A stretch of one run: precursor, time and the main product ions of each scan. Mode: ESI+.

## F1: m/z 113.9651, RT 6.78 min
{"data": [[90.9479, 43], [91.0025, 17], [97.0276, 22], [99.0059, 21], [100.0068, 18], [100.9452, 15], [101.0028, 6], [102.0056, 18], [104.9503, 14], [110.0099, 19], [113.9637, 100]]}

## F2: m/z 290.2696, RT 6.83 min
{"data": [[116.9874, 4], [118.9237, 5], [120.0004, 4], [122.0875, 4], [124.0904, 5], [140.9897, 6], [156.8889, 6], [156.9588, 4], [175.0311, 7], [177.0123, 6], [187.0231, 3], [190.9604, 7], [204.9280, 4], [206.8150, 3], [212.0206, 6], [214.0332, 5], [237.1235, 6], [242.2473, 31], [242.9650, 5], [243.0878, 4], [243.2449, 7], [245.9014, 4], [246.1138, 6], [255.9136, 3], [271.1639, 4], [272.0596, 4], [288.2857, 11], [290.2677, 100]]}

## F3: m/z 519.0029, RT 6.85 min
{"data": [[123.0781, 14], [124.0475, 13], [124.0847, 16], [126.0292, 15], [132.1015, 13], [150.9698, 29], [168.9642, 17], [184.0733, 28], [188.9965, 17], [190.9332, 13], [235.0368, 14], [242.0122, 17], [245.9364, 14], [248.9529, 14], [249.0645, 14], [288.0761, 14], [307.0029, 13], [319.9391, 13], [338.8276, 17], [349.0739, 19], [350.0516, 19], [372.9181, 15], [416.0725, 15], [436.3347, 14], [453.9975, 13], [472.9489, 14], [498.4932, 100], [507.4987, 20]]}

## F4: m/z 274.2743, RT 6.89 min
{"data": [[93.0700, 14], [123.0689, 18], [146.9500, 13], [158.9275, 13], [166.0419, 23], [166.8617, 7], [173.0052, 21], [181.1248, 18], [184.0771, 10], [199.0271, 13], [206.1074, 17], [210.9536, 12], [213.0160, 14], [215.0565, 6], [216.9596, 12], [217.0359, 13], [217.9887, 19], [219.1728, 14], [224.8403, 11], [227.0618, 10], [231.1072, 17], [246.0717, 31], [254.2486, 53], [255.2518, 36], [266.9506, 9], [270.9434, 15], [274.2733, 100]]}

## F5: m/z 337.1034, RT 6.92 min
{"data": [[80.9501, 10], [85.0299, 11], [123.0801, 8], [136.0097, 11], [140.8928, 11], [152.9830, 9], [168.0739, 20], [168.9466, 12], [168.9777, 14], [169.0276, 9], [174.9157, 11], [176.9994, 10], [227.1759, 10], [232.8873, 7], [233.0739, 16], [236.8840, 11], [258.9799, 10], [273.8811, 16], [274.9463, 11], [277.1810, 20], [279.0706, 8], [279.1327, 10], [292.8928, 10], [294.9204, 11], [298.9103, 11], [312.8657, 10], [335.2830, 19], [337.1066, 100]]}

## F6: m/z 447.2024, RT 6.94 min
{"data": [[79.0529, 5], [81.0350, 5], [111.0464, 12], [113.0407, 4], [133.0335, 6], [133.0657, 100], [134.0732, 8], [141.0554, 6], [147.0675, 4], [151.0711, 6], [189.9332, 6], [211.1303, 6], [214.8677, 4], [220.9749, 7], [226.9783, 5], [258.9081, 5], [266.0203, 4], [279.1270, 14], [279.9859, 6], [292.0866, 5], [308.8772, 4], [313.2687, 5], [357.1520, 4], [368.9189, 4], [417.0757, 5], [426.3242, 4], [429.1907, 5], [430.1913, 7]]}

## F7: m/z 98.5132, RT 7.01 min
{"data": [[77.9999, 21], [82.9988, 12], [86.9521, 10], [87.0055, 100], [96.0091, 56], [97.0112, 12]]}

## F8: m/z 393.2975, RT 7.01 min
{"data": [[97.0295, 9], [135.0025, 11], [154.0260, 10], [174.9574, 8], [185.9248, 12], [205.0647, 18], [205.9650, 16], [227.9492, 10], [228.9002, 10], [237.1203, 8], [243.1380, 13], [264.9694, 11], [268.9751, 8], [276.9668, 9], [277.8480, 8], [283.8788, 10], [293.0032, 9], [300.9379, 9], [303.0867, 9], [317.1788, 12], [334.1017, 9], [335.1824, 9], [338.9879, 8], [367.0315, 8], [374.3544, 10], [381.1231, 16], [386.9243, 9], [393.2951, 100]]}

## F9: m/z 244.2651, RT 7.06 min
{"data": [[77.0163, 9], [97.9931, 12], [123.0839, 9], [129.0702, 16], [139.0064, 10], [141.0904, 9], [151.1130, 10], [163.0023, 9], [167.0917, 8], [172.0601, 11], [183.0596, 11], [185.0796, 9], [189.1599, 9], [196.9897, 10], [197.9031, 8], [201.0236, 8], [205.0347, 10], [207.0528, 8], [210.0341, 10], [216.9901, 9], [223.0805, 9], [224.0537, 15], [225.0369, 9], [226.9793, 12], [227.1075, 8], [231.0331, 13], [240.0284, 11], [244.2645, 100]]}

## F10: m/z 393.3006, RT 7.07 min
{"data": [[82.0272, 12], [112.9255, 12], [128.0815, 12], [137.9168, 11], [164.0061, 13], [181.0841, 18], [205.0857, 10], [208.9612, 10], [217.8531, 9], [219.0667, 11], [233.0340, 11], [235.0264, 12], [253.0241, 9], [267.1185, 10], [268.0921, 12], [282.1340, 9], [295.0070, 11], [302.9539, 16], [315.8966, 10], [329.1669, 12], [338.9897, 12], [345.0194, 9], [345.9906, 14], [349.9967, 13], [354.1377, 13], [370.9194, 13], [376.2281, 9], [393.3004, 100]]}

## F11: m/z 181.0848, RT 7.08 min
{"data": [[84.9357, 8], [85.0325, 10], [86.0590, 8], [95.0843, 10], [97.9717, 20], [111.0838, 9], [113.9613, 15], [123.0414, 23], [123.0830, 16], [123.9736, 8], [124.0476, 11], [134.9944, 10], [139.9257, 8], [140.0799, 8], [140.1063, 8], [141.9603, 15], [143.0732, 10], [151.0000, 10], [156.1386, 14], [157.9736, 8], [158.9700, 9], [165.0894, 12], [166.9752, 8], [167.0051, 11], [167.0505, 13], [170.9860, 11], [179.0441, 10], [181.0829, 100]]}

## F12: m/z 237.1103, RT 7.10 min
{"data": [[95.0839, 13], [131.0849, 12], [133.9840, 12], [146.9920, 11], [169.0208, 9], [177.0097, 11], [177.0903, 20], [192.9937, 14], [198.9892, 14], [213.8885, 13], [213.9223, 31], [218.9512, 6], [221.1186, 15], [221.1572, 16], [227.0483, 8], [230.9522, 11], [237.1099, 100]]}

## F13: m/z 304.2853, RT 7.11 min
{"data": [[85.1002, 6], [95.9725, 3], [102.0577, 10], [109.0678, 4], [118.0907, 6], [120.0689, 4], [122.0810, 20], [127.0754, 4], [127.1509, 3], [155.0725, 4], [158.9301, 6], [173.1344, 5], [183.0685, 4], [197.0404, 4], [200.9728, 4], [220.0550, 6], [225.0679, 5], [227.8709, 3], [235.9578, 4], [256.2729, 3], [262.0312, 4], [262.9352, 4], [279.0446, 3], [279.9734, 4], [283.0127, 3], [288.0747, 4], [302.2618, 6], [304.2886, 100]]}

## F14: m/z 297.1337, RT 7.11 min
{"data": [[99.0440, 22], [133.0667, 100], [134.0735, 30], [138.9991, 15], [163.0403, 11], [176.9351, 7], [177.0113, 11], [193.0049, 14], [194.1155, 17], [201.1672, 10], [203.0529, 11], [211.0590, 9], [222.0952, 12], [238.0430, 9], [238.1145, 13], [240.1288, 11], [248.0055, 8], [253.0954, 11], [262.9915, 17], [263.8903, 12], [265.0638, 13], [269.8760, 7], [272.9719, 13], [274.9639, 8], [279.2389, 18], [287.1153, 10], [295.1928, 8], [297.1302, 8]]}

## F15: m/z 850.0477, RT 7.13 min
{"data": [[105.9391, 7], [118.0870, 6], [152.0481, 6], [152.9979, 6], [174.8730, 6], [212.9189, 8], [227.9278, 11], [228.9122, 6], [232.9349, 6], [233.0649, 10], [233.9822, 6], [245.9455, 9], [297.9290, 8], [315.0357, 6], [338.0238, 7], [341.0945, 9], [374.6974, 7], [428.0997, 7], [437.0084, 7], [438.1888, 7], [543.9558, 17], [553.0253, 8], [694.0206, 6], [695.9813, 6], [735.1458, 7], [789.0396, 6], [808.0000, 100], [808.9932, 29]]}

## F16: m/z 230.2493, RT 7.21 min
{"data": [[99.0302, 10], [128.9434, 15], [132.9818, 5], [133.9514, 9], [137.1048, 9], [142.9581, 11], [145.9298, 3], [159.0899, 8], [167.1098, 10], [169.9903, 11], [174.1061, 8], [177.0219, 7], [179.9874, 10], [187.0292, 6], [188.9581, 5], [190.0252, 10], [190.9602, 10], [192.9719, 9], [207.0231, 7], [208.9689, 5], [211.1825, 8], [212.1282, 7], [212.2434, 9], [230.2493, 100]]}

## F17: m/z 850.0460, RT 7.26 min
{"data": [[89.0574, 5], [153.0010, 4], [154.9939, 5], [162.9059, 4], [171.0491, 5], [230.9305, 7], [247.9310, 4], [262.9735, 4], [299.9281, 6], [320.8491, 5], [402.7277, 4], [431.9421, 4], [451.9513, 6], [458.8794, 4], [460.7507, 5], [507.2820, 4], [508.1762, 5], [522.7239, 4], [542.1450, 5], [653.0486, 4], [659.8372, 6], [744.2332, 4], [807.9977, 100], [808.9989, 20], [850.0470, 13]]}

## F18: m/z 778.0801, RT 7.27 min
{"data": [[95.0853, 21], [153.0014, 15], [184.0785, 25], [226.8743, 16], [278.9632, 15], [281.1088, 15], [315.0866, 17], [319.6790, 20], [327.9962, 20], [406.9615, 16], [455.3388, 15], [459.2515, 21], [474.1994, 16], [501.9235, 15], [502.6641, 22], [555.2866, 15], [561.9803, 17], [567.1292, 17], [572.9471, 15], [640.5560, 16], [650.8194, 16], [664.7791, 18], [686.0054, 17], [693.9899, 100], [694.9936, 19], [700.5137, 16], [731.9551, 16], [745.1995, 16]]}

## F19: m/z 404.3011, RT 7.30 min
{"data": [[99.0432, 7], [123.0404, 5], [145.0519, 32], [146.0529, 4], [158.0157, 4], [191.8847, 3], [194.9863, 5], [218.1079, 4], [221.0868, 4], [231.0720, 4], [233.1210, 4], [238.9750, 4], [261.0443, 3], [263.0806, 3], [273.0455, 5], [282.2743, 3], [291.9769, 4], [300.8747, 6], [320.9701, 4], [338.0458, 3], [346.2062, 4], [354.8506, 5], [356.2823, 4], [366.9249, 4], [376.9513, 5], [395.3493, 3], [397.0414, 3], [404.3014, 100]]}

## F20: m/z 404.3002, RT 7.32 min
{"data": [[106.0309, 15], [145.0523, 100], [145.9533, 21], [165.0377, 13], [175.0262, 14], [181.0215, 13], [181.0884, 13], [190.1241, 14], [202.9544, 11], [205.8771, 13], [235.1014, 11], [243.1322, 11], [252.9456, 11], [263.8566, 13], [271.2100, 17], [288.1222, 12], [307.9217, 16], [312.9873, 10], [324.9662, 14], [325.1666, 17], [358.9146, 10], [361.1762, 12], [373.3460, 13], [375.1873, 12], [375.8918, 18], [387.1863, 47], [394.2112, 12], [402.2510, 16]]}

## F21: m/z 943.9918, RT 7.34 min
{"data": [[112.0843, 13], [139.1205, 8], [186.9758, 8], [228.8482, 9], [257.0445, 9], [267.0379, 11], [293.9008, 8], [308.1618, 9], [359.9758, 9], [425.1367, 9], [434.9057, 9], [439.4413, 9], [522.8126, 8], [530.0183, 10], [547.2302, 9], [548.9471, 10], [553.2574, 9], [563.0842, 10], [594.9606, 10], [595.3796, 10], [620.7198, 8], [769.8754, 12], [773.2524, 8], [827.1250, 10], [898.3812, 11], [899.9566, 9], [921.1415, 11], [943.9921, 100]]}

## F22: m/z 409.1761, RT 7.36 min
{"data": [[99.0736, 14], [144.0592, 11], [146.1044, 13], [149.0161, 12], [157.9374, 14], [197.0442, 11], [205.0416, 20], [240.9802, 16], [263.0544, 16], [269.0491, 15], [273.0233, 15], [291.1140, 11], [297.1659, 13], [310.8490, 11], [315.0348, 12], [316.0702, 12], [325.1157, 19], [337.0714, 14], [343.1671, 15], [347.8037, 16], [349.0253, 19], [352.9082, 12], [362.9107, 17], [379.0303, 14], [384.9217, 12], [395.2794, 15], [404.0616, 23], [409.1713, 100]]}

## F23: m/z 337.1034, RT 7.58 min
{"data": [[84.9580, 8], [97.0646, 8], [120.0251, 12], [136.0122, 14], [139.0533, 17], [140.1551, 9], [163.1502, 14], [174.0080, 11], [175.0374, 9], [175.1498, 8], [181.0191, 8], [187.9960, 13], [191.0220, 8], [206.0090, 9], [209.0742, 16], [227.0730, 11], [228.9360, 12], [247.1201, 9], [287.1136, 14], [289.8363, 13], [299.1657, 12], [303.3048, 8], [308.8939, 11], [313.2055, 15], [317.2055, 11], [322.3264, 13], [331.2128, 12], [337.1042, 100]]}

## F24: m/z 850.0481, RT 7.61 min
{"data": [[119.0840, 10], [155.9836, 8], [175.9909, 8], [184.0733, 11], [213.0383, 4], [226.0124, 5], [227.9295, 9], [229.1198, 4], [234.9240, 4], [246.9185, 6], [317.9384, 9], [368.8970, 5], [415.2185, 7], [437.1894, 91], [438.2007, 27], [563.9673, 5], [645.1968, 4], [706.8094, 5], [772.4376, 5], [808.0047, 100], [809.0023, 16], [809.9894, 7], [811.0488, 4], [847.3740, 6], [847.4888, 6], [850.0578, 17]]}

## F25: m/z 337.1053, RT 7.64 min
{"data": [[112.9912, 14], [116.9699, 17], [133.1062, 15], [153.0543, 17], [161.0966, 17], [167.0718, 12], [170.1552, 10], [184.8365, 13], [190.9927, 14], [192.8479, 16], [193.1593, 13], [200.0716, 12], [203.9674, 16], [231.0919, 10], [233.0480, 12], [246.9000, 10], [247.0722, 10], [250.9802, 16], [253.0704, 11], [264.0140, 12], [264.9066, 17], [266.9484, 16], [274.8459, 12], [275.8633, 12], [298.2448, 16], [304.9716, 16], [335.2365, 15], [337.1062, 100]]}

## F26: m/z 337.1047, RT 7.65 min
{"data": [[80.9470, 9], [123.0809, 11], [141.0213, 7], [149.9538, 16], [155.0012, 12], [156.9790, 10], [164.0016, 8], [165.9493, 11], [169.0217, 8], [203.0025, 8], [205.0863, 9], [207.1154, 17], [230.0202, 11], [231.0880, 8], [231.9862, 14], [255.0077, 11], [261.1437, 9], [261.9787, 8], [264.0492, 9], [265.0188, 9], [273.1206, 9], [294.1663, 12], [296.8745, 8], [314.9883, 7], [319.1732, 8], [332.9446, 9], [335.2520, 10], [337.1020, 100]]}

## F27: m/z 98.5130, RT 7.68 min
{"data": [[78.0023, 13], [79.0205, 13], [81.0546, 8], [87.0065, 88], [88.0225, 13], [96.0094, 100], [96.9998, 17]]}

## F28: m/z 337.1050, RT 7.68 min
{"data": [[125.0255, 7], [128.9827, 12], [134.0724, 5], [174.9669, 8], [186.2082, 7], [211.1025, 7], [214.9863, 5], [216.0527, 7], [236.1870, 7], [238.0192, 6], [238.9855, 5], [242.9201, 10], [246.8978, 5], [248.9318, 7], [274.9384, 7], [276.9932, 5], [279.1227, 7], [289.8355, 8], [292.8931, 7], [309.2213, 7], [313.1277, 7], [314.9475, 5], [321.2377, 7], [331.1778, 8], [332.9631, 5], [335.1763, 7], [335.2162, 21], [337.1042, 100]]}

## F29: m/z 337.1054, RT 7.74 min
{"data": [[126.0288, 5], [139.8885, 10], [149.0913, 8], [186.0018, 6], [186.1679, 8], [189.1310, 7], [194.9958, 5], [198.0684, 7], [210.9216, 7], [213.0862, 12], [219.0844, 9], [220.8602, 8], [233.0824, 8], [243.0992, 9], [272.8772, 6], [274.1296, 11], [277.1413, 6], [279.1654, 8], [295.1410, 8], [295.1971, 8], [302.1762, 9], [307.0310, 8], [308.8961, 6], [313.2042, 6], [322.2340, 7], [334.8634, 5], [335.1764, 9], [337.1030, 100]]}

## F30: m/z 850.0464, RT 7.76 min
{"data": [[134.0250, 4], [184.0738, 4], [246.9263, 7], [273.1685, 5], [297.9313, 4], [299.9155, 6], [319.9298, 6], [344.9455, 7], [383.8471, 4], [425.8177, 4], [437.1923, 49], [438.2030, 8], [439.1917, 4], [451.9494, 5], [563.9610, 5], [646.3182, 4], [675.9766, 11], [755.0634, 6], [769.9533, 4], [807.9951, 100], [809.0062, 15], [810.0087, 5], [850.0432, 20]]}

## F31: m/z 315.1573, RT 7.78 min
{"data": [[96.0910, 9], [105.0364, 13], [109.1003, 10], [124.9884, 7], [133.1014, 10], [142.9383, 8], [146.1037, 14], [149.0620, 21], [154.1331, 13], [165.0099, 10], [176.0708, 8], [190.9619, 13], [196.1007, 8], [204.0734, 11], [223.0548, 14], [225.0455, 15], [231.9703, 8], [241.0523, 9], [257.0702, 9], [258.9708, 7], [260.8988, 10], [266.0266, 11], [273.0624, 8], [280.9411, 15], [292.0366, 14], [300.0195, 10], [305.8636, 9], [315.1541, 100]]}

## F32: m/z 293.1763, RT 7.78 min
{"data": [[115.0567, 4], [117.0685, 5], [124.9997, 5], [131.0889, 10], [136.9301, 4], [144.0912, 5], [145.1041, 22], [173.0970, 92], [174.1021, 11], [195.0955, 5], [201.0917, 100], [202.0998, 9], [203.1063, 4], [213.1317, 4]]}

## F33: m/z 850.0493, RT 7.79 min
{"data": [[154.9980, 7], [161.1326, 7], [168.9358, 7], [226.0782, 7], [227.9233, 21], [232.9172, 10], [236.9563, 11], [243.9454, 7], [359.9458, 12], [360.9739, 7], [365.9930, 8], [436.9366, 11], [437.1551, 8], [437.1898, 22], [461.0062, 7], [497.0066, 8], [503.9464, 7], [583.9749, 7], [638.0522, 8], [675.5973, 7], [675.9680, 8], [743.8935, 7], [770.0417, 7], [807.9161, 7], [807.9983, 100], [809.0030, 32], [810.0346, 7], [833.7797, 6]]}

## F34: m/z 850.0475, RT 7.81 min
{"data": [[127.1175, 6], [134.0283, 6], [158.0918, 5], [184.0739, 5], [206.0827, 5], [215.1315, 5], [226.0578, 4], [227.9266, 7], [247.9317, 5], [248.9215, 5], [299.9408, 8], [343.1956, 5], [437.1997, 33], [438.2026, 14], [440.2686, 6], [466.5124, 7], [471.9641, 6], [616.8629, 5], [661.0633, 8], [675.9759, 11], [703.5807, 5], [717.7387, 5], [769.8635, 5], [771.5513, 8], [807.9996, 100], [809.0040, 27], [809.9980, 5], [850.0484, 36]]}

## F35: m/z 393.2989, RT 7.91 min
{"data": [[80.9471, 16], [130.9834, 12], [139.0091, 10], [149.0247, 21], [174.8873, 13], [195.9156, 13], [199.0321, 17], [204.8554, 11], [206.0022, 12], [231.0639, 13], [242.9422, 11], [256.9603, 11], [286.9341, 16], [310.9910, 13], [317.1387, 20], [327.1627, 11], [331.0091, 11], [331.0855, 16], [335.1628, 17], [336.8482, 15], [338.9966, 12], [349.9077, 11], [353.1646, 10], [378.6569, 11], [390.7204, 21], [391.1718, 11], [391.2909, 12], [393.3015, 100]]}

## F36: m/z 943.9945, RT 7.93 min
{"data": [[84.0456, 12], [160.8947, 12], [179.0983, 12], [206.9194, 12], [305.1480, 13], [331.0469, 11], [341.1916, 13], [356.6772, 11], [357.2130, 13], [359.1552, 10], [361.1845, 10], [380.9982, 13], [394.8688, 13], [427.4012, 13], [547.0319, 18], [554.9331, 13], [591.0455, 11], [602.8290, 11], [704.9484, 11], [706.3480, 15], [712.7209, 13], [714.3875, 13], [716.0511, 21], [802.4135, 17], [807.4332, 12], [824.5126, 13], [852.7689, 12], [944.0037, 100]]}

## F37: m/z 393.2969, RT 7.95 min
{"data": [[80.9469, 16], [135.0811, 13], [141.0917, 13], [149.0219, 12], [168.0312, 19], [193.1239, 12], [197.9383, 14], [202.9505, 12], [208.1016, 14], [213.9753, 14], [221.9142, 14], [224.9498, 12], [230.9058, 12], [236.9995, 16], [237.0879, 16], [266.9156, 12], [273.1573, 16], [274.9133, 16], [292.0816, 14], [319.2158, 13], [321.9834, 13], [330.0560, 14], [334.8820, 13], [344.7282, 14], [357.1271, 17], [358.1088, 13], [362.6646, 14], [393.2956, 100]]}

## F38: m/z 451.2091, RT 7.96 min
{"data": [[97.0677, 8], [100.0658, 9], [122.1084, 8], [133.1019, 8], [190.1547, 9], [210.9660, 8], [218.9531, 8], [229.0966, 8], [247.0893, 12], [248.9674, 11], [260.9212, 8], [261.9450, 12], [263.1624, 8], [288.9273, 16], [304.9809, 10], [317.8651, 7], [331.3016, 13], [338.0771, 8], [350.9454, 8], [379.0939, 10], [393.1200, 10], [415.3119, 9], [418.2344, 8], [432.0182, 12], [436.9788, 8], [448.2822, 12], [449.1516, 8], [451.2092, 100]]}

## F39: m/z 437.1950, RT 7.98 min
{"data": [[84.9614, 11], [95.0868, 13], [98.9866, 15], [133.0847, 16], [159.9661, 9], [192.0763, 18], [213.1087, 11], [223.8278, 14], [237.9380, 9], [240.8039, 9], [247.9303, 9], [249.1076, 18], [251.0364, 12], [322.1141, 14], [323.0046, 12], [337.3539, 12], [337.8546, 12], [344.9738, 8], [347.1375, 10], [351.1637, 16], [352.9898, 11], [355.2028, 16], [362.8994, 9], [366.0011, 12], [371.2137, 9], [407.1111, 11], [419.1903, 10], [437.1945, 100]]}

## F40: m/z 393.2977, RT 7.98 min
{"data": [[131.0022, 4], [133.0691, 9], [147.1123, 7], [149.0607, 8], [168.8975, 6], [170.1517, 11], [184.0734, 9], [197.2022, 8], [209.8858, 10], [227.2553, 7], [234.0517, 7], [237.0410, 9], [240.0949, 4], [241.0200, 10], [242.7982, 10], [265.0536, 7], [292.9526, 5], [314.9032, 7], [338.2131, 9], [339.2438, 4], [347.1925, 6], [368.0672, 7], [373.2123, 6], [375.0095, 7], [377.3226, 7], [383.0201, 5], [388.9048, 8], [393.2992, 100]]}

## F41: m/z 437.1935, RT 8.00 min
{"data": [[123.0426, 13], [123.0775, 10], [125.0031, 24], [153.0871, 11], [184.0712, 17], [210.9656, 10], [225.0446, 10], [241.0988, 12], [290.0111, 12], [300.9444, 9], [306.0506, 16], [310.1310, 9], [311.9615, 8], [321.0887, 10], [331.2173, 10], [343.1533, 9], [347.6783, 11], [365.0032, 15], [373.2294, 13], [375.9323, 9], [393.3053, 8], [395.7562, 13], [400.9719, 10], [411.1830, 12], [425.1692, 9], [434.1758, 9], [435.2340, 10], [437.1909, 100]]}

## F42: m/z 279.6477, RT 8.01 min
{"data": [[87.0419, 13], [119.0835, 16], [125.0000, 14], [147.0463, 13], [149.0289, 16], [158.0426, 27], [160.9909, 14], [163.0205, 16], [165.0937, 12], [177.1472, 25], [184.0534, 20], [184.0758, 21], [208.1278, 13], [219.1799, 13], [222.1153, 12], [227.0926, 13], [232.8796, 23], [233.9361, 15], [237.7913, 15], [238.0520, 12], [240.0662, 15], [240.1005, 100], [241.1035, 21], [250.1290, 19], [252.1358, 15], [263.2376, 15], [271.1597, 17], [277.9565, 13]]}

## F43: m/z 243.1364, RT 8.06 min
{"data": [[95.0855, 7], [123.1214, 16], [149.1324, 9], [150.1319, 8], [155.0020, 8], [167.1054, 7], [175.0271, 5], [176.0256, 4], [176.9091, 9], [183.1466, 18], [188.0631, 10], [191.0214, 8], [203.0249, 11], [212.0690, 3], [218.0270, 13], [243.1353, 100]]}

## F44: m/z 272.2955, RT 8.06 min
{"data": [[80.0191, 9], [95.0890, 12], [123.0824, 10], [130.8895, 11], [147.9863, 7], [148.9792, 13], [152.9332, 8], [157.0874, 6], [160.9771, 11], [165.0268, 6], [175.1315, 7], [191.0494, 7], [193.1009, 14], [199.1174, 7], [210.9745, 11], [214.9809, 10], [221.1541, 14], [237.9814, 11], [239.1016, 6], [248.1560, 9], [272.2950, 100]]}

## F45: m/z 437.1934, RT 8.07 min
{"data": [[174.8789, 8], [175.9436, 11], [179.1029, 8], [184.0761, 30], [214.9396, 9], [217.0333, 8], [250.0298, 8], [263.1321, 8], [281.2455, 10], [292.9905, 9], [293.1714, 8], [298.0535, 7], [303.1141, 21], [309.0297, 9], [310.9906, 8], [312.0200, 8], [313.1867, 11], [324.7669, 10], [332.9820, 9], [356.8796, 8], [372.1300, 13], [378.6715, 12], [383.7630, 9], [386.6937, 12], [413.8543, 7], [427.2339, 10], [435.0152, 8], [437.1938, 100]]}

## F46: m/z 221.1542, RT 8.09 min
{"data": [[84.9585, 7], [100.9911, 8], [119.0875, 10], [135.0416, 11], [137.0688, 14], [137.9245, 8], [138.8827, 7], [139.9249, 10], [140.9165, 18], [140.9974, 13], [147.0829, 38], [150.0189, 11], [151.0778, 11], [165.0948, 100], [166.0986, 4], [177.0204, 18], [179.9958, 12], [196.9804, 13], [201.1270, 9], [204.8947, 20], [221.1533, 58]]}

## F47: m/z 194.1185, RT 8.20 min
{"data": [[81.0713, 10], [107.0489, 14], [107.9580, 14], [108.9595, 16], [124.0854, 18], [131.0007, 8], [133.1271, 4], [133.9094, 18], [135.0441, 58], [138.0687, 15], [151.9597, 17], [153.0842, 11], [161.9939, 16], [167.0727, 20], [177.0172, 13], [194.1204, 100]]}

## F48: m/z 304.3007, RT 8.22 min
{"data": [[86.0969, 3], [91.0566, 3], [95.0880, 4], [104.1091, 5], [126.1378, 4], [131.0892, 3], [149.0182, 6], [179.0739, 3], [184.0748, 6], [196.9474, 3], [202.8477, 5], [204.9402, 3], [212.2410, 12], [213.0876, 3], [215.2438, 3], [219.1039, 2], [222.9067, 4], [228.1496, 4], [228.9468, 2], [231.0488, 3], [232.9335, 5], [240.1021, 4], [245.0693, 4], [245.1731, 3], [261.8755, 3], [297.8711, 4], [298.0630, 3], [304.2992, 100]]}

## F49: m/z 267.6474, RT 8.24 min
{"data": [[86.9755, 13], [99.0794, 16], [123.0825, 12], [125.0037, 13], [131.0028, 22], [136.9322, 18], [139.0363, 14], [139.0903, 16], [153.0968, 13], [156.0804, 23], [162.9461, 21], [163.0242, 14], [167.0484, 16], [179.1156, 17], [180.9562, 24], [182.0345, 16], [184.0759, 100], [190.0717, 14], [192.9616, 25], [205.0596, 18], [208.0406, 14], [211.1357, 14], [231.1086, 14], [240.1015, 74], [241.1094, 24], [251.2009, 16], [258.0479, 13], [265.1194, 17]]}

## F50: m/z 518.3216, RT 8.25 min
{"data": [[86.0950, 16], [89.0591, 6], [104.1087, 60], [146.9821, 36], [156.1146, 7], [175.0274, 7], [178.8737, 9], [184.0733, 71], [184.1133, 9], [193.0440, 6], [293.1732, 7], [313.2750, 29], [314.2775, 9], [370.9800, 7], [407.6988, 7], [409.1423, 7], [442.4811, 6], [454.0135, 8], [459.2504, 27], [461.2529, 6], [470.1471, 7], [481.2835, 10], [502.3316, 13], [508.2233, 7], [514.2159, 8], [515.3112, 14], [516.2957, 6], [518.3204, 100]]}

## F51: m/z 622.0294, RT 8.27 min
{"data": [[125.9943, 1], [186.9649, 2], [225.9323, 2], [227.9258, 2], [229.9247, 3], [245.9368, 2], [246.9234, 3], [265.9468, 2], [267.9421, 2], [269.9361, 3], [274.9278, 2], [288.9331, 2], [289.9422, 2], [290.9241, 2], [291.9429, 2], [309.9498, 2], [331.9527, 3], [349.9615, 1], [351.9571, 4], [353.9514, 1], [373.9659, 2], [393.9747, 4], [413.9871, 3], [475.9947, 5], [477.9855, 3], [540.0044, 13], [558.0172, 2], [622.0311, 100]]}

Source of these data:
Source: Mus musculus
Acquired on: maXis 4G
Preparation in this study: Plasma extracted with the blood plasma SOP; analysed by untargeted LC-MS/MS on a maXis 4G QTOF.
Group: specific-pathogen-free mouse
Title: Nobel twin study blood plasma
